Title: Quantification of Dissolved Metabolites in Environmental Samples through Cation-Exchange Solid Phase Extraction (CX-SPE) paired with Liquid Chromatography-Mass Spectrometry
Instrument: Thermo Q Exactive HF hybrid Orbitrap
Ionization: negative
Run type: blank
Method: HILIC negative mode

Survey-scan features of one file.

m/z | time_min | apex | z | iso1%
168.989 | 1.42 | 5.4e4 | - | -
213.186 | 1.42 | 5.1e4 | - | -
208.098 | 1.42 | 3.4e4 | - | -
224.056 | 1.44 | 2.4e5 | - | -
209.154 | 1.44 | 1.2e5 | - | -
288.019 | 1.44 | 4.5e4 | - | -
298.072 | 1.44 | 4.4e4 | - | -
313.145 | 1.44 | 4.1e4 | - | -
253.145 | 1.46 | 1.9e5 | - | -
227.990 | 1.46 | 1.1e5 | - | -
245.118 | 1.46 | 1.1e5 | - | -
272.060 | 1.46 | 6.9e4 | - | -
169.061 | 1.46 | 5.9e4 | - | -
295.098 | 1.46 | 5.5e4 | - | -
317.139 | 1.46 | 5.4e4 | - | -
69.008 | 1.47 | 1.6e5 | - | -
84.019 | 1.47 | 9.4e4 | - | -
193.087 | 1.47 | 9.2e4 | - | -
231.103 | 1.47 | 8.8e4 | - | -
299.129 | 1.47 | 5.8e4 | - | -
215.093 | 1.47 | 4.7e4 | - | -
269.118 | 1.47 | 3.5e4 | - | -
211.036 | 1.49 | 1.6e5 | - | -
281.082 | 1.49 | 5.6e4 | - | -
241.054 | 1.49 | 5.2e4 | - | -
278.119 | 1.50 | 2.4e5 | - | -
187.133 | 1.50 | 1.9e5 | - | -
315.070 | 1.50 | 9.1e4 | - | -
257.118 | 1.50 | 8.2e4 | - | -
201.089 | 1.50 | 7.0e4 | - | -
289.055 | 1.50 | 6.1e4 | - | -
229.145 | 1.50 | 5.1e4 | - | -
125.071 | 1.50 | 5.0e4 | - | -
315.124 | 1.50 | 4.6e4 | - | -
301.109 | 1.50 | 4.0e4 | - | -
134.071 | 1.52 | 2.2e5 | - | -
133.059 | 1.52 | 1.1e5 | - | -
277.145 | 1.52 | 8.7e4 | - | -
229.123 | 1.52 | 7.4e4 | - | -
233.155 | 1.52 | 6.6e4 | - | -
285.113 | 1.52 | 5.0e4 | - | -
271.134 | 1.52 | 5.0e4 | - | -
235.113 | 1.52 | 4.6e4 | - | -
115.014 | 1.52 | 3.7e4 | - | -
161.083 | 1.53 | 2.4e5 | - | -
190.073 | 1.53 | 2.0e5 | - | -
213.149 | 1.53 | 2.0e5 | - | -
210.078 | 1.53 | 1.9e5 | - | -
135.055 | 1.53 | 1.9e5 | - | -
161.046 | 1.53 | 1.8e5 | - | -
216.089 | 1.53 | 1.7e5 | - | -
146.035 | 1.53 | 1.6e5 | - | -
133.040 | 1.53 | 1.6e5 | - | -
183.067 | 1.53 | 1.5e5 | - | -
96.008 | 1.53 | 1.3e5 | - | -
169.052 | 1.53 | 1.3e5 | - | -
243.102 | 1.53 | 1.2e5 | - | -
115.029 | 1.53 | 1.2e5 | - | -
79.029 | 1.53 | 1.2e5 | - | -
239.106 | 1.53 | 1.2e5 | - | -
152.046 | 1.53 | 1.1e5 | - | -
279.034 | 1.53 | 1.1e5 | - | -
164.082 | 1.53 | 1.1e5 | - | -
237.091 | 1.53 | 1.1e5 | - | -
241.085 | 1.53 | 1.0e5 | - | -
98.035 | 1.53 | 8.6e4 | - | -
219.066 | 1.53 | 7.6e4 | - | -
255.139 | 1.53 | 7.2e4 | - | -
134.054 | 1.53 | 7.0e4 | - | -
329.050 | 1.53 | 6.4e4 | - | -
217.144 | 1.53 | 4.8e4 | - | -
210.023 | 1.55 | 2.2e5 | - | -
61.017 | 1.55 | 1.7e5 | - | -
301.054 | 1.55 | 1.4e5 | - | -
197.020 | 1.56 | 2.0e5 | - | -
162.982 | 1.56 | 1.1e5 | - | -
259.098 | 1.56 | 1.0e5 | - | -
207.081 | 1.56 | 8.8e4 | - | -
217.087 | 1.56 | 8.8e4 | - | -
144.974 | 1.56 | 6.5e4 | - | -
209.097 | 1.58 | 1.2e5 | - | -
61.036 | 1.58 | 1.2e5 | - | -
119.034 | 1.58 | 7.2e4 | - | -
271.098 | 1.58 | 6.8e4 | - | -
92.049 | 1.60 | 1.7e5 | - | -
267.067 | 1.60 | 1.6e5 | - | -
63.961 | 1.60 | 1.5e5 | - | -
206.163 | 1.60 | 1.5e5 | - | -
138.019 | 1.60 | 1.5e5 | - | -
193.050 | 1.60 | 1.2e5 | - | -
183.138 | 1.60 | 1.2e5 | - | -
227.258 | 1.60 | 1.2e5 | - | -
211.133 | 1.60 | 1.1e5 | - | -
473.283 | 1.60 | 1.1e5 | - | -
325.185 | 1.61 | 2.0e5 | - | -
215.165 | 1.61 | 1.9e5 | - | -
201.078 | 1.61 | 1.8e5 | - | -
135.035 | 1.61 | 1.8e5 | - | -
248.054 | 1.61 | 1.6e5 | - | -
169.123 | 1.61 | 1.4e5 | - | -
199.134 | 1.61 | 1.3e5 | - | -
61.027 | 1.61 | 1.3e5 | - | -
191.107 | 1.61 | 1.3e5 | - | -
211.067 | 1.61 | 1.1e5 | - | -
215.082 | 1.61 | 9.8e4 | - | -
208.934 | 1.61 | 8.3e4 | - | -
378.146 | 1.61 | 7.4e4 | - | -
250.037 | 1.63 | 2.4e5 | - | -
283.629 | 1.63 | 2.0e5 | - | -
200.094 | 1.63 | 2.0e5 | - | -
165.055 | 1.63 | 1.8e5 | - | -
287.039 | 1.63 | 1.7e5 | - | -
235.122 | 1.63 | 1.5e5 | - | -
129.988 | 1.63 | 1.3e5 | - | -
219.102 | 1.63 | 1.2e5 | - | -
142.040 | 1.63 | 1.1e5 | - | -
196.024 | 1.63 | 1.0e5 | - | -
91.980 | 1.63 | 9.8e4 | - | -
314.068 | 1.63 | 9.5e4 | - | -
189.091 | 1.63 | 8.6e4 | - | -
201.149 | 1.63 | 8.6e4 | - | -
80.011 | 1.64 | 2.5e5 | - | -
116.933 | 1.64 | 2.2e5 | - | -
84.008 | 1.64 | 1.4e5 | - | -
227.129 | 1.64 | 1.4e5 | - | -
224.013 | 1.64 | 1.2e5 | - | -
227.253 | 1.64 | 1.1e5 | - | -
227.093 | 1.64 | 1.1e5 | - | -
229.086 | 1.64 | 1.0e5 | - | -
146.097 | 1.64 | 8.7e4 | - | -
180.066 | 1.64 | 7.9e4 | - | -
227.002 | 1.66 | 1.9e5 | - | -
141.091 | 1.66 | 1.0e5 | - | -
253.051 | 1.66 | 6.9e4 | - | -
167.037 | 1.67 | 1.2e5 | - | -
226.010 | 1.67 | 1.1e5 | - | -
230.013 | 1.69 | 2.0e5 | - | -
179.034 | 1.69 | 1.0e5 | - | -
337.331 | 1.69 | 1.0e5 | - | -
188.093 | 1.69 | 9.9e4 | - | -
238.128 | 1.69 | 6.6e4 | - | -
328.156 | 1.69 | 6.3e4 | - | -
139.075 | 1.69 | 4.5e4 | - | -
163.076 | 1.71 | 2.1e5 | - | -
167.053 | 1.71 | 1.9e5 | - | -
149.009 | 1.71 | 1.6e5 | - | -
169.086 | 1.71 | 1.2e5 | - | -
197.027 | 1.71 | 9.3e4 | - | -
243.992 | 1.71 | 9.2e4 | - | -
225.113 | 1.71 | 8.7e4 | - | -
251.072 | 1.71 | 8.5e4 | - | -
312.012 | 1.71 | 6.8e4 | - | -
261.114 | 1.71 | 6.3e4 | - | -
225.056 | 1.72 | 1.2e5 | - | -
167.107 | 1.72 | 9.4e4 | - | -
233.082 | 1.72 | 4.7e4 | - | -
115.075 | 1.74 | 1.9e5 | - | -
231.992 | 1.74 | 8.7e4 | - | -
228.161 | 1.74 | 7.9e4 | - | -
170.027 | 1.74 | 7.3e4 | - | -
201.149 | 1.74 | 7.1e4 | - | -
185.118 | 1.75 | 2.0e5 | - | -
155.107 | 1.75 | 1.6e5 | - | -
227.071 | 1.75 | 1.4e5 | - | -
165.077 | 1.75 | 1.1e5 | - | -
108.039 | 1.75 | 9.2e4 | - | -
155.035 | 1.75 | 8.6e4 | - | -
237.089 | 1.75 | 8.1e4 | - | -
230.105 | 1.75 | 6.9e4 | - | -
94.040 | 1.75 | 6.9e4 | - | -
233.155 | 1.75 | 6.1e4 | - | -
255.100 | 1.75 | 6.1e4 | - | -
326.188 | 1.75 | 5.7e4 | - | -
179.071 | 1.75 | 5.1e4 | - | -
229.072 | 1.75 | 5.0e4 | - | -
172.070 | 1.75 | 5.0e4 | - | -
131.061 | 1.75 | 4.4e4 | - | -
201.113 | 1.77 | 1.6e5 | - | -
165.019 | 1.77 | 1.3e5 | - | -
193.087 | 1.77 | 9.2e4 | - | -
168.102 | 1.77 | 7.3e4 | - | -
420.170 | 1.77 | 6.3e4 | - | -
250.145 | 1.77 | 5.3e4 | - | -
421.169 | 1.77 | 5.2e4 | - | -
189.055 | 1.77 | 4.5e4 | - | -
208.043 | 1.77 | 4.3e4 | - | -
205.087 | 1.78 | 1.7e5 | - | -
196.065 | 1.78 | 9.0e4 | - | -
207.050 | 1.78 | 4.9e4 | - | -
157.011 | 1.78 | 4.1e4 | - | -
285.271 | 1.78 | 3.7e4 | - | -
145.123 | 1.80 | 9.1e4 | - | -
252.100 | 1.80 | 6.4e4 | - | -
214.109 | 1.80 | 6.1e4 | - | -
176.057 | 1.80 | 6.0e4 | - | -
200.173 | 1.80 | 5.8e4 | - | -
151.076 | 1.80 | 4.7e4 | - | -
88.987 | 1.80 | 4.4e4 | - | -
170.046 | 1.80 | 4.3e4 | - | -
240.089 | 1.80 | 3.7e4 | - | -
379.138 | 1.80 | 3.4e4 | - | -
199.134 | 1.82 | 8.1e4 | - | -
225.023 | 1.83 | 1.2e5 | - | -
212.006 | 1.83 | 1.1e5 | - | -
177.055 | 1.83 | 7.3e4 | - | -
213.113 | 1.83 | 6.1e4 | - | -
164.035 | 1.83 | 5.9e4 | - | -
180.030 | 1.83 | 5.5e4 | - | -
231.033 | 1.83 | 5.3e4 | - | -
205.073 | 1.83 | 5.0e4 | - | -
125.071 | 1.83 | 4.6e4 | - | -
97.065 | 1.83 | 4.4e4 | - | -
127.014 | 1.83 | 4.0e4 | - | -
172.062 | 1.85 | 2.2e5 | - | -
89.013 | 1.85 | 1.7e5 | - | -
161.083 | 1.85 | 1.6e5 | - | -
187.040 | 1.85 | 1.6e5 | - | -
118.029 | 1.85 | 1.5e5 | - | -
196.061 | 1.85 | 1.3e5 | - | -
156.056 | 1.85 | 1.3e5 | - | -
119.024 | 1.85 | 1.2e5 | - | -
228.089 | 1.85 | 9.8e4 | - | -
204.089 | 1.85 | 8.3e4 | - | -
188.057 | 1.85 | 7.5e4 | - | -
197.082 | 1.85 | 6.1e4 | - | -
121.059 | 1.85 | 5.7e4 | - | -
123.019 | 1.85 | 4.6e4 | - | -
117.055 | 1.85 | 3.7e4 | - | -
123.067 | 1.87 | 2.5e5 | - | -
134.071 | 1.87 | 2.0e5 | - | -
111.019 | 1.87 | 1.6e5 | - | -
125.035 | 1.87 | 1.6e5 | - | -
185.027 | 1.87 | 1.5e5 | - | -
216.089 | 1.87 | 1.2e5 | - | -
207.012 | 1.87 | 1.2e5 | - | -
107.049 | 1.87 | 1.0e5 | - | -
107.037 | 1.87 | 1.0e5 | - | -
84.019 | 1.87 | 9.8e4 | - | -
94.040 | 1.87 | 9.7e4 | - | -
182.046 | 1.87 | 9.6e4 | - | -
191.094 | 1.87 | 9.2e4 | - | -
139.050 | 1.87 | 8.5e4 | - | -
137.046 | 1.87 | 8.4e4 | - | -
117.019 | 1.87 | 8.2e4 | - | -
98.035 | 1.87 | 8.2e4 | - | -
138.030 | 1.87 | 7.3e4 | - | -
115.050 | 1.87 | 6.7e4 | - | -
137.071 | 1.87 | 5.8e4 | - | -
132.988 | 1.87 | 5.6e4 | - | -
179.057 | 1.87 | 5.6e4 | - | -
218.105 | 1.87 | 4.6e4 | - | -
189.089 | 1.87 | 4.1e4 | - | -
176.046 | 1.87 | 3.4e4 | - | -
232.968 | 1.88 | 6.1e4 | - | -
61.002 | 1.90 | 2.4e5 | - | -
227.002 | 1.90 | 2.0e5 | - | -
185.064 | 1.90 | 1.6e5 | - | -
176.082 | 1.90 | 6.6e4 | - | -
100.003 | 1.90 | 6.0e4 | - | -
227.247 | 1.90 | 5.6e4 | - | -
185.154 | 1.90 | 3.7e4 | - | -
189.030 | 1.91 | 1.9e5 | - | -
68.994 | 1.91 | 1.5e5 | - | -
191.071 | 1.91 | 1.5e5 | - | -
165.030 | 1.91 | 9.6e4 | - | -
215.093 | 1.91 | 6.3e4 | - | -
197.986 | 1.91 | 5.3e4 | - | -
271.098 | 1.91 | 4.4e4 | - | -
296.142 | 1.93 | 6.7e4 | - | -
164.071 | 1.93 | 5.0e4 | - | -
300.171 | 1.93 | 4.4e4 | - | -
178.073 | 1.93 | 3.4e4 | - | -
200.986 | 1.94 | 1.8e5 | - | -
110.043 | 1.94 | 8.6e4 | - | -
122.071 | 1.94 | 6.8e4 | - | -
173.957 | 1.94 | 5.1e4 | - | -
120.045 | 1.94 | 3.8e4 | - | -
146.024 | 1.96 | 1.3e5 | - | -
175.097 | 1.96 | 7.6e4 | - | -
129.030 | 1.96 | 3.9e4 | - | -
155.071 | 1.97 | 8.9e4 | - | -
215.009 | 1.97 | 3.7e4 | - | -
69.008 | 1.99 | 2.4e5 | - | -
76.987 | 1.99 | 2.3e5 | - | -
193.050 | 1.99 | 1.7e5 | - | -
79.029 | 1.99 | 1.3e5 | - | -
74.024 | 1.99 | 1.2e5 | - | -
109.051 | 1.99 | 1.2e5 | - | -
148.070 | 1.99 | 1.1e5 | - | -
85.040 | 1.99 | 1.1e5 | - | -
135.030 | 1.99 | 1.1e5 | - | -
92.032 | 1.99 | 1.0e5 | - | -
221.023 | 1.99 | 8.8e4 | - | -
227.243 | 1.99 | 8.4e4 | - | -
201.089 | 1.99 | 6.2e4 | - | -
222.078 | 1.99 | 4.6e4 | - | -
123.044 | 1.99 | 4.5e4 | - | -
195.067 | 1.99 | 4.0e4 | - | -
260.982 | 2.01 | 1.0e5 | - | -
172.141 | 2.01 | 3.9e4 | - | -
410.095 | 2.02 | 2.4e5 | - | -
141.091 | 2.02 | 1.3e5 | - | -
421.004 | 2.02 | 1.2e5 | - | -
306.086 | 2.02 | 1.1e5 | - | -
61.027 | 2.02 | 9.7e4 | - | -
306.075 | 2.02 | 9.4e4 | - | -
283.985 | 2.02 | 8.7e4 | - | -
388.051 | 2.02 | 8.1e4 | - | -
199.736 | 2.02 | 7.0e4 | - | -
219.175 | 2.02 | 7.0e4 | - | -
224.002 | 2.02 | 6.4e4 | - | -
282.989 | 2.02 | 5.7e4 | - | -
139.975 | 2.02 | 4.5e4 | - | -
182.028 | 2.02 | 4.1e4 | - | -
129.055 | 2.04 | 1.5e5 | - | -
372.973 | 2.04 | 1.2e5 | - | -
160.062 | 2.04 | 1.1e5 | - | -
189.113 | 2.04 | 9.2e4 | - | -
127.050 | 2.04 | 7.9e4 | - | -
61.017 | 2.04 | 7.0e4 | - | -
167.836 | 2.04 | 6.5e4 | - | -
150.049 | 2.04 | 6.3e4 | - | -
134.059 | 2.04 | 6.0e4 | - | -
224.031 | 2.04 | 5.6e4 | - | -
151.051 | 2.04 | 5.0e4 | - | -
158.054 | 2.04 | 5.0e4 | - | -
421.169 | 2.04 | 4.2e4 | - | -
258.114 | 2.04 | 3.8e4 | - | -
229.018 | 2.05 | 1.3e5 | - | -
153.006 | 2.05 | 7.0e4 | - | -
227.239 | 2.05 | 6.5e4 | - | -
257.240 | 2.05 | 4.4e4 | - | -
82.960 | 2.05 | 3.5e4 | - | -
193.017 | 2.07 | 1.9e5 | - | -
108.021 | 2.07 | 1.3e5 | - | -
112.039 | 2.07 | 8.1e4 | - | -
169.833 | 2.07 | 6.7e4 | - | -
228.070 | 2.07 | 6.0e4 | - | -
239.113 | 2.07 | 5.4e4 | - | -
260.130 | 2.07 | 5.4e4 | - | -
225.077 | 2.07 | 4.8e4 | - | -
150.001 | 2.08 | 4.2e4 | - | -
171.011 | 2.10 | 1.3e5 | - | -
172.991 | 2.10 | 1.2e5 | - | -
169.066 | 2.10 | 4.8e4 | - | -
146.965 | 2.10 | 4.3e4 | - | -
147.044 | 2.10 | 3.8e4 | - | -
243.034 | 2.10 | 3.7e4 | - | -
204.066 | 2.11 | 1.2e5 | - | -
160.076 | 2.11 | 9.0e4 | - | -
304.065 | 2.11 | 7.0e4 | - | -
165.963 | 2.11 | 6.3e4 | - | -
152.022 | 2.11 | 6.0e4 | - | -
182.020 | 2.11 | 5.8e4 | - | -
228.033 | 2.11 | 5.2e4 | - | -
181.025 | 2.11 | 5.0e4 | - | -
261.114 | 2.11 | 3.3e4 | - | -
196.007 | 2.13 | 1.5e5 | - | -
214.145 | 2.13 | 1.4e5 | - | -
133.065 | 2.13 | 1.1e5 | - | -
193.087 | 2.13 | 4.3e4 | - | -
185.154 | 2.13 | 4.1e4 | - | -
241.218 | 2.13 | 3.7e4 | - | -
144.056 | 2.15 | 2.3e5 | - | -
123.067 | 2.15 | 2.2e5 | - | -
162.067 | 2.15 | 2.1e5 | - | -
168.102 | 2.15 | 1.4e5 | - | -
163.039 | 2.15 | 1.3e5 | - | -
110.024 | 2.15 | 1.3e5 | - | -
146.035 | 2.15 | 1.2e5 | - | -
135.055 | 2.15 | 1.2e5 | - | -
203.093 | 2.15 | 1.0e5 | - | -
135.030 | 2.15 | 8.9e4 | - | -
269.970 | 2.15 | 6.6e4 | - | -
140.046 | 2.15 | 6.2e4 | - | -
358.957 | 2.15 | 6.1e4 | - | -
131.043 | 2.15 | 5.2e4 | - | -
326.188 | 2.15 | 4.7e4 | - | -
172.070 | 2.15 | 4.7e4 | - | -
124.001 | 2.15 | 4.1e4 | - | -
136.942 | 2.15 | 4.1e4 | - | -
123.019 | 2.15 | 4.0e4 | - | -
386.182 | 2.15 | 3.5e4 | - | -
185.990 | 2.16 | 1.8e5 | - | -
230.105 | 2.16 | 5.9e4 | - | -
336.402 | 2.16 | 5.2e4 | - | -
177.055 | 2.16 | 4.9e4 | - | -
251.105 | 2.16 | 4.8e4 | - | -
134.046 | 2.16 | 4.7e4 | - | -
137.060 | 2.16 | 4.4e4 | - | -
336.391 | 2.16 | 4.2e4 | - | -
176.057 | 2.16 | 3.6e4 | - | -
135.091 | 2.18 | 1.1e5 | - | -
136.016 | 2.18 | 9.5e4 | - | -
61.027 | 2.18 | 6.0e4 | - | -
396.080 | 2.18 | 4.9e4 | - | -
139.014 | 2.18 | 4.8e4 | - | -
122.060 | 2.18 | 4.2e4 | - | -
170.101 | 2.18 | 3.4e4 | - | -
116.024 | 2.19 | 2.1e5 | - | -
